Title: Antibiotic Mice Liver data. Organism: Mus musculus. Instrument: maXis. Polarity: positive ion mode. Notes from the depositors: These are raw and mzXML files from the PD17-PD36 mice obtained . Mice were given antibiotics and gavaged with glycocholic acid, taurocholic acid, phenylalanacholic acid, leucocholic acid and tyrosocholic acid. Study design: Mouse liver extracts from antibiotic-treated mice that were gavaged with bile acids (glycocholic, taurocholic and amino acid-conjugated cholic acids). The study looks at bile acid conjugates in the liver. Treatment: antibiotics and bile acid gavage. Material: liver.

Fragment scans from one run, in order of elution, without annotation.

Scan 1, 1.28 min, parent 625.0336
Masse 622.0276 Int. 999
Masse 623.0312 Int. 260
Masse 540.0056 Int. 135
Masse 477.9917 Int. 47
Masse 558.0199 Int. 34
Masse 541.0090 Int. 28
Masse 393.9700 Int. 28
Masse 475.9913 Int. 27
Masse 455.9867 Int. 26
Masse 413.9740 Int. 18
Masse 289.9438 Int. 15
Masse 331.9552 Int. 14
Masse 415.9737 Int. 13
Masse 353.9569 Int. 13
Masse 351.9623 Int. 11
Masse 457.9843 Int. 11
Masse 478.9944 Int. 11

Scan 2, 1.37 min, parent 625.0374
Masse 622.0295 Int. 999
Masse 623.0314 Int. 217
Masse 540.0048 Int. 125
Masse 477.9870 Int. 59
Masse 558.0170 Int. 46
Masse 475.9950 Int. 32
Masse 393.9707 Int. 30
Masse 415.9734 Int. 29
Masse 541.0067 Int. 25
Masse 331.9548 Int. 25
Masse 455.9849 Int. 25
Masse 413.9786 Int. 18
Masse 478.9953 Int. 14
Masse 289.9426 Int. 13
Masse 351.9618 Int. 11

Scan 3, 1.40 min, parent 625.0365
Masse 622.0292 Int. 999
Masse 623.0311 Int. 225
Masse 540.0041 Int. 151
Masse 477.9882 Int. 62
Masse 558.0129 Int. 43
Masse 475.9901 Int. 38
Masse 415.9707 Int. 30
Masse 393.9714 Int. 30
Masse 455.9890 Int. 26
Masse 541.0112 Int. 24
Masse 413.9798 Int. 19
Masse 331.9566 Int. 14
Masse 289.9444 Int. 11
Masse 457.9862 Int. 11
Masse 478.9869 Int. 10

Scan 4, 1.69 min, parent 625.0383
Masse 622.0273 Int. 999
Masse 623.0308 Int. 226
Masse 540.0040 Int. 146
Masse 477.9907 Int. 66
Masse 558.0165 Int. 46
Masse 393.9695 Int. 34
Masse 475.9961 Int. 29
Masse 541.0099 Int. 27
Masse 455.9854 Int. 24
Masse 413.9766 Int. 24
Masse 415.9752 Int. 19
Masse 331.9517 Int. 18
Masse 478.9887 Int. 13
Masse 125.9905 Int. 12
Masse 353.9556 Int. 12
Masse 333.9459 Int. 12
Masse 289.9428 Int. 12

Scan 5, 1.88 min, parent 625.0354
Masse 622.0294 Int. 999
Masse 623.0316 Int. 256
Masse 540.0060 Int. 155
Masse 477.9867 Int. 59
Masse 558.0161 Int. 43
Masse 475.9936 Int. 35
Masse 393.9709 Int. 35
Masse 541.0109 Int. 30
Masse 415.9753 Int. 23
Masse 455.9862 Int. 21
Masse 413.9783 Int. 19
Masse 331.9508 Int. 18
Masse 290.9287 Int. 12
Masse 351.9585 Int. 12
Masse 289.9409 Int. 11

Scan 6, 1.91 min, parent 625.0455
Masse 622.0294 Int. 999
Masse 623.0310 Int. 244
Masse 540.0051 Int. 146
Masse 477.9879 Int. 76
Masse 558.0162 Int. 42
Masse 393.9716 Int. 34
Masse 541.0100 Int. 32
Masse 475.9917 Int. 29
Masse 415.9723 Int. 22
Masse 351.9597 Int. 17
Masse 413.9759 Int. 16
Masse 289.9429 Int. 16
Masse 455.9879 Int. 14
Masse 331.9531 Int. 13
Masse 478.9931 Int. 13

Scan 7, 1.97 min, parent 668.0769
Masse 622.0304 Int. 999
Masse 136.0626 Int. 382
Masse 623.0256 Int. 178
Masse 540.0087 Int. 61
Masse 508.0070 Int. 58
Masse 621.9349 Int. 55
Masse 624.0385 Int. 48
Masse 176.9882 Int. 42
Masse 381.1411 Int. 40
Masse 428.0378 Int. 39
Masse 139.1227 Int. 38
Masse 85.0252 Int. 32
Masse 193.0499 Int. 32
Masse 622.1041 Int. 31

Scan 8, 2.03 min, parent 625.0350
Masse 622.0292 Int. 999
Masse 623.0318 Int. 280
Masse 540.0078 Int. 151
Masse 477.9894 Int. 56
Masse 475.9930 Int. 43
Masse 558.0208 Int. 40
Masse 393.9706 Int. 39
Masse 541.0063 Int. 36
Masse 455.9857 Int. 27
Masse 413.9777 Int. 25
Masse 415.9672 Int. 20
Masse 478.9904 Int. 16
Masse 289.9419 Int. 14
Masse 331.9566 Int. 14
Masse 351.9640 Int. 11
Masse 457.9840 Int. 11

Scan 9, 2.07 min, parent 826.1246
Masse 622.0247 Int. 999
Masse 188.0711 Int. 697
Masse 205.0957 Int. 259
Masse 189.0751 Int. 89
Masse 623.0414 Int. 78
Masse 623.0036 Int. 72
Masse 203.1307 Int. 39
Masse 131.0686 Int. 36
Masse 206.0829 Int. 35
Masse 146.0622 Int. 32
Masse 644.0146 Int. 32
Masse 144.0842 Int. 30
Masse 498.1236 Int. 29
Masse 203.0514 Int. 28
Masse 503.1948 Int. 27

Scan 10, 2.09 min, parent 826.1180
Masse 622.0299 Int. 999
Masse 188.0699 Int. 637
Masse 205.0945 Int. 248
Masse 623.0334 Int. 158
Masse 189.0742 Int. 118
Masse 624.0326 Int. 28
Masse 206.0994 Int. 25
Masse 146.0613 Int. 23
Masse 621.8730 Int. 17
Masse 116.0549 Int. 17
Masse 146.0429 Int. 17
Masse 620.6834 Int. 14
Masse 262.0951 Int. 13
Masse 159.0894 Int. 13

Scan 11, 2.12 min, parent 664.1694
Masse 622.0298 Int. 999
Masse 566.1933 Int. 539
Masse 437.1517 Int. 470
Masse 293.0978 Int. 223
Masse 136.0627 Int. 199
Masse 437.1129 Int. 129
Masse 438.1499 Int. 119
Masse 439.1367 Int. 115
Masse 188.0742 Int. 112
Masse 508.0027 Int. 112
Masse 503.1650 Int. 89
Masse 410.0269 Int. 70
Masse 465.1301 Int. 67
Masse 623.0388 Int. 67
Masse 567.1904 Int. 62
Masse 568.1891 Int. 59
Masse 177.0278 Int. 59
Masse 112.8758 Int. 57

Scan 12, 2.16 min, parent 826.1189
Masse 622.0283 Int. 999
Masse 188.0703 Int. 593
Masse 205.0967 Int. 240
Masse 623.0320 Int. 132
Masse 189.0740 Int. 58
Masse 206.0979 Int. 46
Masse 146.0604 Int. 45
Masse 624.0338 Int. 22
Masse 132.0830 Int. 20
Masse 159.0894 Int. 11
Masse 205.0519 Int. 10

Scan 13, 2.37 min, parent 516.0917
Masse 136.0620 Int. 999
Masse 97.0272 Int. 185
Masse 136.0367 Int. 151
Masse 137.0613 Int. 146
Masse 502.0753 Int. 129
Masse 250.0951 Int. 77
Masse 142.1062 Int. 66
Masse 447.0485 Int. 65
Masse 428.0298 Int. 59
Masse 378.0615 Int. 53
Masse 411.0226 Int. 48
Masse 198.1163 Int. 43
Masse 426.7059 Int. 41
Masse 331.0479 Int. 41
Masse 135.9455 Int. 40
Masse 163.0471 Int. 40
Masse 397.0515 Int. 39
Masse 272.1214 Int. 37

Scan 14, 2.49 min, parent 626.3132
Masse 623.0341 Int. 999
Masse 624.0406 Int. 444
Masse 622.0320 Int. 224
Masse 274.1382 Int. 212
Masse 541.0078 Int. 191
Masse 478.9860 Int. 128
Masse 626.3189 Int. 78
Masse 155.0849 Int. 72
Masse 476.9893 Int. 71
Masse 309.1900 Int. 64
Masse 540.0220 Int. 63
Masse 290.0114 Int. 58
Masse 335.1718 Int. 58
Masse 177.0693 Int. 56
Masse 559.0020 Int. 55
Masse 456.9980 Int. 52
Masse 475.9859 Int. 52
Masse 415.9671 Int. 51

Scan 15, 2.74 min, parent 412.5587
Masse 136.0618 Int. 999
Masse 397.0167 Int. 112
Masse 162.0407 Int. 93
Masse 359.0690 Int. 89
Masse 116.0711 Int. 76
Masse 190.9608 Int. 60
Masse 335.0727 Int. 59
Masse 397.0734 Int. 58
Masse 186.1222 Int. 54
Masse 379.0210 Int. 50
Masse 137.0655 Int. 50
Masse 408.0604 Int. 48
Masse 253.0880 Int. 43
Masse 300.1479 Int. 42
Masse 374.2373 Int. 42
Masse 157.1024 Int. 42
Masse 109.1023 Int. 41
Masse 129.1060 Int. 41

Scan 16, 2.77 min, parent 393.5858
Masse 136.0616 Int. 999
Masse 341.1232 Int. 108
Masse 243.0887 Int. 107
Masse 359.1317 Int. 77
Masse 137.0640 Int. 76
Masse 232.0811 Int. 55
Masse 178.0733 Int. 51
Masse 323.1149 Int. 39
Masse 342.1292 Int. 35
Masse 334.0866 Int. 32
Masse 330.0628 Int. 28
Masse 159.0939 Int. 24
Masse 98.9827 Int. 23
Masse 250.0964 Int. 23
Masse 216.0267 Int. 23
Masse 224.1158 Int. 23
Masse 172.0864 Int. 21
Masse 350.0941 Int. 21

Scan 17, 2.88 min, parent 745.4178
Masse 745.4255 Int. 999
Masse 399.2372 Int. 134
Masse 599.3435 Int. 79
Masse 113.0746 Int. 66
Masse 700.3995 Int. 66
Masse 227.1154 Int. 63
Masse 213.0813 Int. 57
Masse 680.7665 Int. 56
Masse 201.9573 Int. 53
Masse 225.1236 Int. 49
Masse 343.1886 Int. 48
Masse 367.0825 Int. 48
Masse 139.0841 Int. 47
Masse 352.2410 Int. 47
Masse 727.4017 Int. 47
Masse 244.0903 Int. 46
Masse 740.2946 Int. 46
Masse 147.0769 Int. 45

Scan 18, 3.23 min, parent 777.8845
Masse 316.1104 Int. 999
Masse 387.1506 Int. 900
Masse 227.0648 Int. 390
Masse 133.0582 Int. 241
Masse 288.1186 Int. 209
Masse 486.2216 Int. 206
Masse 317.1182 Int. 201
Masse 245.0759 Int. 185
Masse 388.1518 Int. 144
Masse 244.0928 Int. 129
Masse 644.0071 Int. 76
Masse 187.0704 Int. 75
Masse 388.1809 Int. 75
Masse 159.0807 Int. 70
Masse 102.0574 Int. 69
Masse 257.1240 Int. 69
Masse 370.1478 Int. 69
Masse 624.0271 Int. 67

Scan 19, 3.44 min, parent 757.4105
Masse 284.1596 Int. 999
Masse 383.2288 Int. 862
Masse 256.1620 Int. 303
Masse 185.0932 Int. 245
Masse 496.3121 Int. 196
Masse 244.0927 Int. 180
Masse 384.2301 Int. 175
Masse 285.1649 Int. 157
Masse 497.3153 Int. 145
Masse 375.1856 Int. 127
Masse 243.1349 Int. 123
Masse 213.1598 Int. 98
Masse 383.1879 Int. 90
Masse 133.0610 Int. 86
Masse 244.1364 Int. 83
Masse 342.2047 Int. 60
Masse 474.2640 Int. 55
Masse 185.1638 Int. 53

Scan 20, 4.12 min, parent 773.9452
Masse 480.2770 Int. 999
Masse 481.2800 Int. 330
Masse 498.2874 Int. 254
Masse 462.2669 Int. 227
Masse 482.2780 Int. 90
Masse 516.2976 Int. 82
Masse 499.2893 Int. 65
Masse 463.2698 Int. 59
Masse 126.0217 Int. 50
Masse 337.2501 Int. 34
Masse 355.2604 Int. 25
Masse 483.2794 Int. 23
Masse 500.2914 Int. 22
Masse 517.3040 Int. 19
Masse 464.2629 Int. 18
Masse 518.2961 Int. 11
Masse 450.2624 Int. 11

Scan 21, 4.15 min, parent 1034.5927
Masse 480.2779 Int. 999
Masse 481.2814 Int. 347
Masse 498.2899 Int. 283
Masse 462.2681 Int. 191
Masse 482.2806 Int. 93
Masse 516.2972 Int. 84
Masse 499.2909 Int. 75
Masse 1031.5956 Int. 74
Masse 463.2700 Int. 62
Masse 1032.5947 Int. 52
Masse 126.0220 Int. 36
Masse 517.3029 Int. 28
Masse 500.2906 Int. 25
Masse 355.2629 Int. 23
Masse 464.2690 Int. 21
Masse 483.2815 Int. 20
Masse 337.2477 Int. 17
Masse 338.2548 Int. 13

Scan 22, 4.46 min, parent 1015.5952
Masse 462.2654 Int. 999
Masse 480.2782 Int. 560
Masse 516.3007 Int. 421
Masse 498.2920 Int. 417
Masse 463.2682 Int. 368
Masse 499.2774 Int. 183
Masse 464.2733 Int. 179
Masse 337.2534 Int. 169
Masse 481.2678 Int. 162
Masse 500.2837 Int. 85
Masse 1015.5946 Int. 71
Masse 538.2792 Int. 70
Masse 517.2937 Int. 69
Masse 465.2955 Int. 50
Masse 208.0593 Int. 48
Masse 936.7609 Int. 47
Masse 184.1625 Int. 41
Masse 972.9080 Int. 38

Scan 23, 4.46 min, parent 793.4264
Masse 462.2674 Int. 999
Masse 498.2825 Int. 427
Masse 480.2828 Int. 369
Masse 516.2932 Int. 280
Masse 463.2656 Int. 264
Masse 337.2514 Int. 204
Masse 464.2699 Int. 192
Masse 538.2798 Int. 162
Masse 481.2742 Int. 131
Masse 533.3088 Int. 90
Masse 462.2141 Int. 85
Masse 518.3016 Int. 80
Masse 534.3406 Int. 74
Masse 517.2909 Int. 71
Masse 320.2413 Int. 69
Masse 214.0825 Int. 62
Masse 554.2461 Int. 61
Masse 319.2551 Int. 60

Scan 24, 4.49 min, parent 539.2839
Masse 148.0032 Int. 999
Masse 484.2546 Int. 329
Masse 413.2648 Int. 314
Masse 502.2594 Int. 254
Masse 395.2633 Int. 163
Masse 485.2523 Int. 131
Masse 150.0000 Int. 131
Masse 337.2458 Int. 118
Masse 462.2632 Int. 112
Masse 227.1511 Int. 93
Masse 359.2356 Int. 93
Masse 338.2552 Int. 90
Masse 486.2404 Int. 85
Masse 539.2891 Int. 83
Masse 520.2792 Int. 81
Masse 516.1891 Int. 76
Masse 360.2402 Int. 73
Masse 324.1193 Int. 70

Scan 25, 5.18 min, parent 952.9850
Masse 136.0748 Int. 999
Masse 159.0896 Int. 494
Masse 120.0779 Int. 300
Masse 201.1205 Int. 244
Masse 86.0941 Int. 199
Masse 104.0532 Int. 179
Masse 703.3814 Int. 164
Masse 223.1044 Int. 159
Masse 316.1468 Int. 145
Masse 731.3668 Int. 130
Masse 765.0580 Int. 128
Masse 616.3491 Int. 124
Masse 173.0535 Int. 117
Masse 334.1362 Int. 116
Masse 411.2073 Int. 110
Masse 508.7734 Int. 110
Masse 622.0280 Int. 106
Masse 147.0731 Int. 103

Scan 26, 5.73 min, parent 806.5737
Masse 184.0741 Int. 999
Masse 120.0812 Int. 431
Masse 129.1035 Int. 332
Masse 227.1060 Int. 180
Masse 136.0732 Int. 177
Masse 110.0720 Int. 163
Masse 130.0617 Int. 142
Masse 207.1125 Int. 141
Masse 119.0486 Int. 134
Masse 103.0500 Int. 130
Masse 221.1360 Int. 123
Masse 147.0631 Int. 118
Masse 197.1273 Int. 112
Masse 429.2427 Int. 111
Masse 251.1541 Int. 107
Masse 591.3611 Int. 106
Masse 159.0741 Int. 104
Masse 159.0919 Int. 99

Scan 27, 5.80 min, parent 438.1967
Masse 438.1919 Int. 999
Masse 304.1225 Int. 255
Masse 109.0937 Int. 193
Masse 268.2293 Int. 173
Masse 303.1359 Int. 157
Masse 371.0973 Int. 149

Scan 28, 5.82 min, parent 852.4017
Masse 437.1950 Int. 999
Masse 438.1918 Int. 255
Masse 136.0752 Int. 232
Masse 120.0806 Int. 212
Masse 86.0946 Int. 116
Masse 385.2657 Int. 112
Masse 129.1046 Int. 104
Masse 183.1507 Int. 91
Masse 439.1982 Int. 85
Masse 169.1300 Int. 77
Masse 110.0714 Int. 73
Masse 220.0391 Int. 73
Masse 207.1103 Int. 70
Masse 184.0729 Int. 69
Masse 159.0890 Int. 66
Masse 227.1013 Int. 64
Masse 215.1372 Int. 63
Masse 277.1497 Int. 63

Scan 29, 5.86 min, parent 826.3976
Masse 580.3062 Int. 999
Masse 361.2721 Int. 573
Masse 581.3129 Int. 199
Masse 152.0693 Int. 193
Masse 362.2741 Int. 172
Masse 610.3192 Int. 152
Masse 562.2958 Int. 151
Masse 120.0823 Int. 124
Masse 188.0929 Int. 109
Masse 502.2846 Int. 106
Masse 140.0714 Int. 97
Masse 110.0724 Int. 82
Masse 350.1426 Int. 77
Masse 170.0803 Int. 77
Masse 582.3036 Int. 70
Masse 229.1186 Int. 69
Masse 136.0768 Int. 69
Masse 628.3278 Int. 66

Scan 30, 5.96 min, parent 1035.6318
Masse 184.0729 Int. 999
Masse 494.3185 Int. 620
Masse 542.3302 Int. 615
Masse 104.1066 Int. 336
Masse 495.3300 Int. 215
Masse 543.3223 Int. 210
Masse 1035.6212 Int. 196
Masse 496.3133 Int. 109
Masse 544.3375 Int. 92
Masse 120.0823 Int. 90
Masse 516.2966 Int. 83
Masse 540.3074 Int. 81
Masse 564.3134 Int. 70
Masse 508.3438 Int. 66
Masse 271.1788 Int. 63
Masse 518.3207 Int. 63
Masse 541.3115 Int. 61
Masse 86.0946 Int. 60

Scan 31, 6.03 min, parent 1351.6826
Masse 688.3472 Int. 999
Masse 664.3433 Int. 936
Masse 689.3477 Int. 371
Masse 665.3541 Int. 353
Masse 494.3268 Int. 314
Masse 686.3349 Int. 218
Masse 646.3283 Int. 155
Masse 687.3194 Int. 109
Masse 495.3355 Int. 108
Masse 690.3525 Int. 99
Masse 670.3369 Int. 97
Masse 652.3192 Int. 96
Masse 152.0730 Int. 89
Masse 666.3439 Int. 84
Masse 516.3011 Int. 72
Masse 987.6216 Int. 66
Masse 628.3126 Int. 61
Masse 688.2313 Int. 61

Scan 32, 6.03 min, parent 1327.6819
Masse 664.3433 Int. 999
Masse 665.3533 Int. 403
Masse 494.3255 Int. 201
Masse 640.3418 Int. 200
Masse 580.2956 Int. 194
Masse 688.3438 Int. 178
Masse 710.3346 Int. 160
Masse 646.3408 Int. 145
Masse 666.3555 Int. 98
Masse 664.2467 Int. 92
Masse 516.3061 Int. 80
Masse 1120.7345 Int. 78
Masse 495.3316 Int. 76
Masse 689.3593 Int. 75
Masse 581.3171 Int. 66
Masse 690.3287 Int. 64
Masse 184.0732 Int. 60
Masse 628.3274 Int. 52

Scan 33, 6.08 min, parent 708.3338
Masse 214.0707 Int. 999
Masse 166.0497 Int. 887
Masse 196.0619 Int. 634
Masse 232.0785 Int. 388
Masse 361.2725 Int. 383
Masse 120.0432 Int. 249
Masse 122.0616 Int. 155
Masse 168.0614 Int. 149
Masse 624.2899 Int. 86
Masse 197.0627 Int. 82
Masse 495.1653 Int. 81
Masse 215.0710 Int. 81
Masse 184.0663 Int. 75
Masse 287.2304 Int. 72
Masse 178.0393 Int. 70
Masse 132.0417 Int. 69
Masse 150.0556 Int. 68
Masse 166.0154 Int. 68

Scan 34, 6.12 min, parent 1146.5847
Masse 385.2719 Int. 999
Masse 526.2926 Int. 898
Masse 386.2746 Int. 376
Masse 527.2933 Int. 221
Masse 524.2805 Int. 219
Masse 361.2682 Int. 126
Masse 184.0734 Int. 95
Masse 528.3029 Int. 82
Masse 387.2831 Int. 67
Masse 643.3029 Int. 67
Masse 362.2699 Int. 48
Masse 494.3305 Int. 47
Masse 521.3091 Int. 44
Masse 481.2428 Int. 44
Masse 502.3050 Int. 39
Masse 524.2211 Int. 37
Masse 644.2896 Int. 36
Masse 508.2755 Int. 35

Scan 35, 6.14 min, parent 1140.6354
Masse 520.3378 Int. 999
Masse 184.0727 Int. 640
Masse 521.3410 Int. 290
Masse 522.3432 Int. 64
Masse 185.0768 Int. 24
Masse 522.2891 Int. 23
Masse 521.2858 Int. 20
Masse 542.3264 Int. 15
Masse 361.2717 Int. 14
Masse 523.3481 Int. 12

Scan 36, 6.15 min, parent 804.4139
Masse 184.0723 Int. 999
Masse 558.3099 Int. 260
Masse 339.2845 Int. 210
Masse 483.2432 Int. 134
Masse 152.0712 Int. 106
Masse 542.3242 Int. 98
Masse 559.3292 Int. 88
Masse 140.0700 Int. 87
Masse 520.3321 Int. 71
Masse 185.0766 Int. 67
Masse 220.0377 Int. 66
Masse 104.1113 Int. 61
Masse 544.3268 Int. 58
Masse 188.0972 Int. 58
Masse 588.3306 Int. 55
Masse 146.9794 Int. 51
Masse 120.0812 Int. 50
Masse 340.2880 Int. 50

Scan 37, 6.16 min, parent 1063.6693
Masse 520.3390 Int. 999
Masse 184.0725 Int. 987
Masse 544.3392 Int. 805
Masse 1063.6718 Int. 427
Masse 521.3423 Int. 280
Masse 545.3433 Int. 230
Masse 185.0760 Int. 54
Masse 522.3428 Int. 35
Masse 546.3466 Int. 32
Masse 542.3196 Int. 23
Masse 534.3520 Int. 20
Masse 502.3239 Int. 19
Masse 526.3258 Int. 17
Masse 558.3587 Int. 17
Masse 566.3225 Int. 12
Masse 104.1078 Int. 11
Masse 568.3385 Int. 11
Masse 543.3272 Int. 10

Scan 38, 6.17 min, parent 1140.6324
Masse 184.0731 Int. 999
Masse 568.3369 Int. 666
Masse 520.3378 Int. 617
Masse 569.3414 Int. 364
Masse 616.3466 Int. 296
Masse 521.3372 Int. 149
Masse 185.0760 Int. 139
Masse 570.3403 Int. 117
Masse 1136.6700 Int. 103
Masse 580.3146 Int. 78
Masse 544.3349 Int. 70
Masse 1137.6687 Int. 57
Masse 598.3383 Int. 56
Masse 617.3592 Int. 51
Masse 532.3030 Int. 50
Masse 568.2667 Int. 41
Masse 1138.6710 Int. 37
Masse 526.2990 Int. 37

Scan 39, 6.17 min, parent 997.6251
Masse 520.3389 Int. 999
Masse 184.0733 Int. 818
Masse 521.3380 Int. 302
Masse 502.2834 Int. 131
Masse 494.3265 Int. 104
Masse 184.0374 Int. 99
Masse 136.0738 Int. 90
Masse 123.1083 Int. 77
Masse 478.3034 Int. 60
Masse 568.3199 Int. 56
Masse 385.2738 Int. 55
Masse 482.3246 Int. 55
Masse 521.2838 Int. 52
Masse 524.2712 Int. 52
Masse 159.0955 Int. 51
Masse 361.2704 Int. 51
Masse 120.0843 Int. 48
Masse 544.3513 Int. 48

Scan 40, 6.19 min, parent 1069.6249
Masse 184.0719 Int. 999
Masse 568.3392 Int. 891
Masse 544.3400 Int. 748
Masse 526.2921 Int. 381
Masse 569.3430 Int. 280
Masse 502.2903 Int. 246
Masse 545.3416 Int. 241
Masse 527.2983 Int. 96
Masse 385.2740 Int. 79
Masse 570.3414 Int. 75
Masse 361.2732 Int. 65
Masse 546.3506 Int. 58
Masse 503.2945 Int. 51
Masse 185.0753 Int. 42
Masse 566.3259 Int. 38
Masse 508.2813 Int. 37
Masse 570.2804 Int. 27
Masse 567.3237 Int. 23

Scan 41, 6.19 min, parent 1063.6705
Masse 184.0729 Int. 999
Masse 544.3408 Int. 570
Masse 520.3419 Int. 498
Masse 568.3381 Int. 225
Masse 1063.6740 Int. 121
Masse 545.3461 Int. 117
Masse 521.3455 Int. 116
Masse 494.3199 Int. 92
Masse 185.0739 Int. 83
Masse 104.1076 Int. 60
Masse 566.3105 Int. 57
Masse 361.2816 Int. 50
Masse 502.2970 Int. 46
Masse 385.2707 Int. 35
Masse 229.1239 Int. 34
Masse 566.3633 Int. 32
Masse 484.2823 Int. 32
Masse 546.3561 Int. 30

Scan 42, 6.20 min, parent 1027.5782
Masse 526.2927 Int. 999
Masse 502.2923 Int. 769
Masse 527.2957 Int. 295
Masse 385.2742 Int. 256
Masse 503.2960 Int. 182
Masse 361.2759 Int. 164
Masse 508.2818 Int. 158
Masse 484.2778 Int. 108
Masse 524.2656 Int. 97
Masse 362.2794 Int. 62
Masse 481.2265 Int. 52
Masse 509.2897 Int. 51
Masse 386.2858 Int. 50
Masse 528.2913 Int. 43
Masse 525.2831 Int. 42
Masse 526.2087 Int. 38
Masse 504.3015 Int. 38
Masse 354.2875 Int. 31

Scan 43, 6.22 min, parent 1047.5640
Masse 502.2897 Int. 999
Masse 520.3372 Int. 771
Masse 184.0740 Int. 639
Masse 361.2710 Int. 459
Masse 544.3358 Int. 375
Masse 503.2905 Int. 370
Masse 521.3433 Int. 263
Masse 484.2727 Int. 173
Masse 546.2866 Int. 170
Masse 542.3239 Int. 160
Masse 522.3474 Int. 134
Masse 545.3389 Int. 125
Masse 173.0215 Int. 122
Masse 362.2773 Int. 111
Masse 478.3020 Int. 108
Masse 508.3275 Int. 103
Masse 216.0620 Int. 102
Masse 104.1056 Int. 88

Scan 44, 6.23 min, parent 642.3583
Masse 339.2885 Int. 999
Masse 340.2941 Int. 180
Masse 268.0593 Int. 105
Masse 188.1006 Int. 88
Masse 149.1380 Int. 75
Masse 220.0294 Int. 58
Masse 265.2534 Int. 56
Masse 176.9895 Int. 55
Masse 304.0857 Int. 55
Masse 339.2168 Int. 53
Masse 247.2373 Int. 52
Masse 152.0688 Int. 51
Masse 109.0986 Int. 48
Masse 188.0794 Int. 47
Masse 139.1094 Int. 46
Masse 104.1121 Int. 43
Masse 497.3223 Int. 43
Masse 251.1992 Int. 41

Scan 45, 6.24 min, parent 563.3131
Masse 104.1071 Int. 999
Masse 184.0727 Int. 675
Masse 507.2451 Int. 548
Masse 550.3221 Int. 107
Masse 240.0939 Int. 59
Masse 502.3281 Int. 47
Masse 503.3376 Int. 47
Masse 86.0966 Int. 47
Masse 105.1120 Int. 47
Masse 551.3221 Int. 45
Masse 473.2019 Int. 41
Masse 527.3257 Int. 33
Masse 385.2656 Int. 33
Masse 146.9832 Int. 32
Masse 502.2551 Int. 32
Masse 254.9918 Int. 28
Masse 367.1930 Int. 27
Masse 520.3240 Int. 27

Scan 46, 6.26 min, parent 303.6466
Masse 184.0720 Int. 999
Masse 104.1076 Int. 201
Masse 216.9789 Int. 181
Masse 228.9748 Int. 136
Masse 124.9991 Int. 117
Masse 180.9481 Int. 109
Masse 162.9450 Int. 93
Masse 131.0011 Int. 92
Masse 222.0198 Int. 89
Masse 167.1437 Int. 85
Masse 177.9591 Int. 83
Masse 198.9718 Int. 82
Masse 181.0201 Int. 80
Masse 163.0059 Int. 74
Masse 240.0971 Int. 72
Masse 296.0661 Int. 71
Masse 254.9929 Int. 66
Masse 256.0484 Int. 65

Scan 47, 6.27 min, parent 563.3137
Masse 104.1057 Int. 999
Masse 507.2452 Int. 632
Masse 184.0737 Int. 456
Masse 526.3289 Int. 94
Masse 105.1091 Int. 87
Masse 146.9828 Int. 81
Masse 240.0977 Int. 64
Masse 497.1944 Int. 46
Masse 86.0971 Int. 45
Masse 502.3334 Int. 44
Masse 479.1830 Int. 35
Masse 520.3347 Int. 35
Masse 361.2706 Int. 34
Masse 343.1977 Int. 33
Masse 521.3354 Int. 31
Masse 508.2489 Int. 28
Masse 563.3190 Int. 26
Masse 534.7982 Int. 24

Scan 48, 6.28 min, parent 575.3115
Masse 313.2727 Int. 999
Masse 104.1056 Int. 389
Masse 314.2757 Int. 193
Masse 155.0078 Int. 164
Masse 526.3323 Int. 88
Masse 105.1104 Int. 67
Masse 335.0678 Int. 66
Masse 503.1864 Int. 54
Masse 520.3479 Int. 54
Masse 184.0722 Int. 51
Masse 317.0640 Int. 45
Masse 257.2579 Int. 45
Masse 387.2802 Int. 45
Masse 98.9792 Int. 39
Masse 575.3096 Int. 36
Masse 521.3270 Int. 35
Masse 388.3026 Int. 34
Masse 95.0879 Int. 33

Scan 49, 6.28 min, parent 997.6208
Masse 544.3381 Int. 999
Masse 545.3411 Int. 416
Masse 104.1064 Int. 233
Masse 520.3370 Int. 180
Masse 546.3395 Int. 95
Masse 184.0710 Int. 91
Masse 110.0721 Int. 87
Masse 120.0786 Int. 75
Masse 185.0828 Int. 62
Masse 357.2264 Int. 56
Masse 171.0696 Int. 55
Masse 136.0802 Int. 52
Masse 542.3220 Int. 52
Masse 526.3393 Int. 52
Masse 545.2742 Int. 48
Masse 543.3227 Int. 45
Masse 313.2723 Int. 41
Masse 371.1673 Int. 40

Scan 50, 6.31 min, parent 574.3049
Masse 184.0721 Int. 999
Masse 313.2740 Int. 693
Masse 155.0100 Int. 207
Masse 185.0786 Int. 151
Masse 186.0757 Int. 150
Masse 314.2742 Int. 138
Masse 98.9834 Int. 83
Masse 95.0837 Int. 61
Masse 239.2428 Int. 49
Masse 387.2921 Int. 49
Masse 315.2843 Int. 42
Masse 133.1005 Int. 41
Masse 388.2922 Int. 39
Masse 173.0168 Int. 36
Masse 313.2310 Int. 35
Masse 105.0711 Int. 34
Masse 86.0986 Int. 33
Masse 119.0869 Int. 32

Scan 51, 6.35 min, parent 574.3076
Masse 313.2732 Int. 999
Masse 184.0740 Int. 376
Masse 314.2747 Int. 230
Masse 155.0117 Int. 206
Masse 95.0847 Int. 106
Masse 387.2935 Int. 88
Masse 98.9830 Int. 70
Masse 315.2798 Int. 57
Masse 185.0786 Int. 51
Masse 335.0667 Int. 48
Masse 261.0320 Int. 46
Masse 388.2946 Int. 42
Masse 93.0674 Int. 40
Masse 133.1014 Int. 40
Masse 156.0117 Int. 40
Masse 228.9813 Int. 38
Masse 239.2306 Int. 37
Masse 147.1177 Int. 36

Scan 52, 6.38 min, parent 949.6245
Masse 184.0728 Int. 999
Masse 496.3386 Int. 955
Masse 497.3413 Int. 271
Masse 185.0747 Int. 71
Masse 498.3461 Int. 54
Masse 313.2699 Int. 31
Masse 454.2928 Int. 30
Masse 120.0804 Int. 19
Masse 478.3234 Int. 19
Masse 455.2966 Int. 14
Masse 498.2659 Int. 12
Masse 436.2768 Int. 12
Masse 186.0734 Int. 11

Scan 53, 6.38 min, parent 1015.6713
Masse 184.0733 Int. 999
Masse 496.3386 Int. 662
Masse 520.3400 Int. 539
Masse 518.3259 Int. 445
Masse 521.3459 Int. 226
Masse 497.3472 Int. 208
Masse 1015.6830 Int. 164
Masse 519.3245 Int. 132
Masse 1013.6561 Int. 105
Masse 159.0882 Int. 71
Masse 703.3996 Int. 67
Masse 522.3502 Int. 67
Masse 185.0813 Int. 54
Masse 104.1088 Int. 51
Masse 497.2981 Int. 51
Masse 260.1600 Int. 45
Masse 455.2782 Int. 45
Masse 546.3616 Int. 44

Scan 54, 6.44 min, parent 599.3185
Masse 339.2860 Int. 999
Masse 340.2880 Int. 194
Masse 155.0103 Int. 147
Masse 98.9836 Int. 143
Masse 184.0738 Int. 73
Masse 95.0864 Int. 65
Masse 341.2921 Int. 63
Masse 339.2290 Int. 55
Masse 321.2691 Int. 52
Masse 243.0241 Int. 50
Masse 135.1159 Int. 48
Masse 335.0721 Int. 48
Masse 109.1002 Int. 43
Masse 140.0685 Int. 40
Masse 182.9415 Int. 38
Masse 99.0817 Int. 37
Masse 167.1836 Int. 37
Masse 173.0257 Int. 37

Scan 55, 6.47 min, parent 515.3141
Masse 459.2477 Int. 999
Masse 104.1062 Int. 873
Masse 478.3289 Int. 159
Masse 313.2717 Int. 139
Masse 460.2489 Int. 63
Masse 515.3140 Int. 62
Masse 479.3306 Int. 59
Masse 478.2624 Int. 59
Masse 86.0951 Int. 56
Masse 146.9810 Int. 49
Masse 240.0993 Int. 38
Masse 314.2776 Int. 31
Masse 105.1111 Int. 29
Masse 485.7817 Int. 25
Masse 359.1925 Int. 20
Masse 450.1918 Int. 18
Masse 449.1939 Int. 17
Masse 475.2161 Int. 16

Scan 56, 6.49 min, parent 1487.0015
Masse 991.6687 Int. 999
Masse 992.6816 Int. 336
Masse 1487.0161 Int. 287
Masse 496.3548 Int. 165
Masse 496.3310 Int. 122
Masse 993.6886 Int. 117
Masse 994.6843 Int. 84
Masse 546.3598 Int. 80
Masse 497.3438 Int. 62
Masse 185.0792 Int. 50
Masse 184.0437 Int. 48
Masse 991.5200 Int. 43

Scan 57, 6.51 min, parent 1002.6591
Masse 522.3551 Int. 999
Masse 523.3583 Int. 283
Masse 496.3382 Int. 147
Masse 184.0714 Int. 103
Masse 524.3646 Int. 58
Masse 480.3090 Int. 50
Masse 520.3408 Int. 29
Masse 519.3226 Int. 27
Masse 518.3215 Int. 22
Masse 522.2599 Int. 17
Masse 481.3203 Int. 16
Masse 524.2991 Int. 15
Masse 544.3326 Int. 11

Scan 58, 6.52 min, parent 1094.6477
Masse 496.3413 Int. 999
Masse 184.0731 Int. 573
Masse 522.3556 Int. 516
Masse 497.3409 Int. 329
Masse 546.3540 Int. 259
Masse 547.3602 Int. 177
Masse 496.2745 Int. 175
Masse 1091.6820 Int. 127
Masse 104.1056 Int. 103
Masse 568.3416 Int. 101
Masse 1092.7034 Int. 100
Masse 544.3342 Int. 81
Masse 485.2681 Int. 80
Masse 340.2959 Int. 72
Masse 215.0508 Int. 65
Masse 478.3206 Int. 53
Masse 522.1910 Int. 53
Masse 570.3610 Int. 52

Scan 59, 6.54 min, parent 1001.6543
Masse 522.3532 Int. 999
Masse 184.0724 Int. 593
Masse 523.3569 Int. 265
Masse 524.3586 Int. 44
Masse 185.0755 Int. 27
Masse 480.3054 Int. 19
Masse 520.3354 Int. 17

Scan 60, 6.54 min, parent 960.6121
Masse 480.3045 Int. 999
Masse 339.2867 Int. 428
Masse 481.3102 Int. 297
Masse 462.2965 Int. 272
Masse 184.0720 Int. 72
Masse 340.2908 Int. 72
Masse 482.3146 Int. 68
Masse 419.2521 Int. 50
Masse 104.1062 Int. 48
Masse 463.3002 Int. 42
Masse 462.2331 Int. 30
Masse 523.3729 Int. 30
Masse 216.0590 Int. 29
Masse 522.3592 Int. 29
Masse 308.2901 Int. 23
Masse 482.2763 Int. 20
Masse 230.1530 Int. 20
Masse 252.0933 Int. 19

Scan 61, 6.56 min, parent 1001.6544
Masse 522.3537 Int. 999
Masse 184.0723 Int. 988
Masse 523.3590 Int. 163
Masse 524.3586 Int. 92
Masse 480.3044 Int. 72
Masse 520.3340 Int. 71
Masse 185.0797 Int. 62
Masse 104.1081 Int. 58
Masse 504.3427 Int. 32
Masse 129.1071 Int. 31
Masse 568.3297 Int. 27
Masse 258.1183 Int. 27
Masse 340.2950 Int. 26
Masse 522.2222 Int. 26
Masse 481.3227 Int. 26
Masse 120.0760 Int. 24
Masse 339.2794 Int. 23
Masse 141.0979 Int. 23

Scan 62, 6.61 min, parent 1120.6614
Masse 522.3555 Int. 999
Masse 523.3575 Int. 241
Masse 184.0714 Int. 121
Masse 104.1084 Int. 70
Masse 544.3384 Int. 52
Masse 546.3564 Int. 50
Masse 545.3416 Int. 43
Masse 504.3485 Int. 37
Masse 523.2800 Int. 31
Masse 1117.6149 Int. 21
Masse 105.1101 Int. 19
Masse 496.3624 Int. 19
Masse 253.2137 Int. 18
Masse 478.3165 Int. 17
Masse 572.3769 Int. 17
Masse 596.3082 Int. 16

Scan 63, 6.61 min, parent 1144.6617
Masse 522.3555 Int. 999
Masse 523.3580 Int. 517
Masse 544.3401 Int. 403
Masse 546.3588 Int. 213
Masse 522.2474 Int. 120
Masse 184.0752 Int. 119
Masse 104.1063 Int. 76
Masse 524.3640 Int. 73
Masse 545.3406 Int. 66
Masse 245.1232 Int. 52
Masse 1099.6046 Int. 52
Masse 294.1285 Int. 47
Masse 506.3149 Int. 45

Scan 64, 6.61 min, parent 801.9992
Masse 104.1064 Int. 999
Masse 544.3351 Int. 427
Masse 184.0745 Int. 357
Masse 522.3551 Int. 223
Masse 545.3363 Int. 108
Masse 211.1401 Int. 69
Masse 801.9904 Int. 63
Masse 541.8303 Int. 60
Masse 485.2585 Int. 60
Masse 546.3559 Int. 57
Masse 368.1633 Int. 54
Masse 522.2953 Int. 54
Masse 113.0686 Int. 53
Masse 159.0462 Int. 52
Masse 260.1061 Int. 52
Masse 228.1068 Int. 51
Masse 160.0986 Int. 48
Masse 722.9976 Int. 45

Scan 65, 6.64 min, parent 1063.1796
Masse 544.3391 Int. 999
Masse 522.3591 Int. 463
Masse 104.1061 Int. 225
Masse 545.3413 Int. 206
Masse 523.3618 Int. 140
Masse 546.3618 Int. 139
Masse 1063.1902 Int. 138
Masse 625.4577 Int. 82
Masse 536.3797 Int. 45
Masse 104.0894 Int. 40
Masse 524.3646 Int. 40
Masse 184.0694 Int. 39
Masse 538.2582 Int. 39
Masse 136.0794 Int. 38
Masse 1043.7086 Int. 35
Masse 1061.1437 Int. 35
Masse 627.4454 Int. 34
Masse 649.4528 Int. 31

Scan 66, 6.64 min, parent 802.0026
Masse 104.1062 Int. 999
Masse 544.3316 Int. 137
Masse 184.0718 Int. 130
Masse 105.1080 Int. 80
Masse 504.3394 Int. 52
Masse 485.2569 Int. 44
Masse 104.0840 Int. 41
Masse 106.1113 Int. 35
Masse 522.3453 Int. 34
Masse 545.3342 Int. 29
Masse 536.3546 Int. 28
Masse 130.0685 Int. 28
Masse 86.0997 Int. 25
Masse 544.2828 Int. 25
Masse 505.3581 Int. 25
Masse 541.8538 Int. 24
Masse 486.2702 Int. 24

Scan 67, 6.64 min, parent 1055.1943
Masse 522.3529 Int. 999
Masse 1043.7008 Int. 262
Masse 523.3557 Int. 248
Masse 1044.7018 Int. 189
Masse 544.3321 Int. 154
Masse 1045.7229 Int. 80
Masse 1043.6107 Int. 53
Masse 545.3411 Int. 49
Masse 184.0664 Int. 44
Masse 523.2794 Int. 25
Masse 1045.4999 Int. 24
Masse 523.5699 Int. 24
Masse 504.3209 Int. 23
Masse 130.0304 Int. 22
Masse 524.3600 Int. 21
Masse 86.0893 Int. 21

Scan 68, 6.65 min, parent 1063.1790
Masse 544.3367 Int. 999
Masse 522.3568 Int. 284
Masse 104.1039 Int. 275
Masse 545.3346 Int. 233
Masse 105.1070 Int. 72
Masse 523.3566 Int. 65
Masse 1063.1851 Int. 58
Masse 524.3495 Int. 48
Masse 221.0490 Int. 47
Masse 546.3699 Int. 40

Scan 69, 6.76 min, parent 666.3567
Masse 622.0279 Int. 999
Masse 461.2663 Int. 272
Masse 666.3627 Int. 132
Masse 623.0253 Int. 110
Masse 290.0388 Int. 100
Masse 462.2607 Int. 100
Masse 228.0807 Int. 77
Masse 104.1031 Int. 74
Masse 206.0252 Int. 70
Masse 152.0718 Int. 69
Masse 341.2988 Int. 62
Masse 576.2658 Int. 61
Masse 105.1029 Int. 58
Masse 170.0894 Int. 58
Masse 624.0270 Int. 58
Masse 184.0618 Int. 53
Masse 242.0245 Int. 53
Masse 550.2670 Int. 53

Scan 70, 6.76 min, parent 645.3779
Masse 341.3041 Int. 999
Masse 188.0909 Int. 519
Masse 342.3069 Int. 253
Masse 152.0690 Int. 184
Masse 122.0598 Int. 122
Masse 560.3309 Int. 120
Masse 140.0692 Int. 109
Masse 294.0723 Int. 105
Masse 206.1015 Int. 98
Masse 220.0374 Int. 91
Masse 542.3216 Int. 53
Masse 134.0581 Int. 49
Masse 189.0952 Int. 43
Masse 561.3340 Int. 41
Masse 170.0806 Int. 33
Masse 343.3111 Int. 32
Masse 276.0638 Int. 29
Masse 106.0650 Int. 29

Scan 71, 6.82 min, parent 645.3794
Masse 341.3051 Int. 999
Masse 188.0906 Int. 665
Masse 560.3352 Int. 242
Masse 206.0991 Int. 200
Masse 294.0739 Int. 151
Masse 140.0670 Int. 101
Masse 122.0575 Int. 98
Masse 542.3288 Int. 80
Masse 134.0604 Int. 78
Masse 342.3067 Int. 78
Masse 590.3455 Int. 62
Masse 208.1068 Int. 59
Masse 220.0344 Int. 58
Masse 152.0717 Int. 58
Masse 425.3340 Int. 51
Masse 170.0797 Int. 50
Masse 277.0805 Int. 50
Masse 608.3543 Int. 50

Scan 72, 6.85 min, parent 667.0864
Masse 622.0283 Int. 999
Masse 623.0374 Int. 127
Masse 624.0359 Int. 108
Masse 362.2693 Int. 54
Masse 137.9904 Int. 50
Masse 524.2465 Int. 50

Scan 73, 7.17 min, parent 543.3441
Masse 487.2781 Int. 999
Masse 104.1067 Int. 765
Masse 184.0710 Int. 140
Masse 341.3024 Int. 117
Masse 506.3588 Int. 99
Masse 488.2835 Int. 62
Masse 146.9780 Int. 39
Masse 342.3081 Int. 36
Masse 86.0941 Int. 33
Masse 240.0941 Int. 31
Masse 477.2282 Int. 27
Masse 487.1990 Int. 22
Masse 506.2901 Int. 21
Masse 203.0376 Int. 18
Masse 485.2612 Int. 18
Masse 447.2813 Int. 16
Masse 503.2686 Int. 16
Masse 147.1088 Int. 15

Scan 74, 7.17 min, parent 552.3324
Masse 184.0717 Int. 999
Masse 506.3583 Int. 237
Masse 104.1072 Int. 209
Masse 524.3729 Int. 180
Masse 282.0046 Int. 96
Masse 524.2625 Int. 96
Masse 185.0754 Int. 94
Masse 525.3723 Int. 90
Masse 240.0974 Int. 44
Masse 507.3747 Int. 44
Masse 102.0903 Int. 41
Masse 256.0305 Int. 40
Masse 86.0971 Int. 36
Masse 526.2492 Int. 33
Masse 283.9977 Int. 32
Masse 300.0160 Int. 29
Masse 522.2662 Int. 28
Masse 87.0990 Int. 28
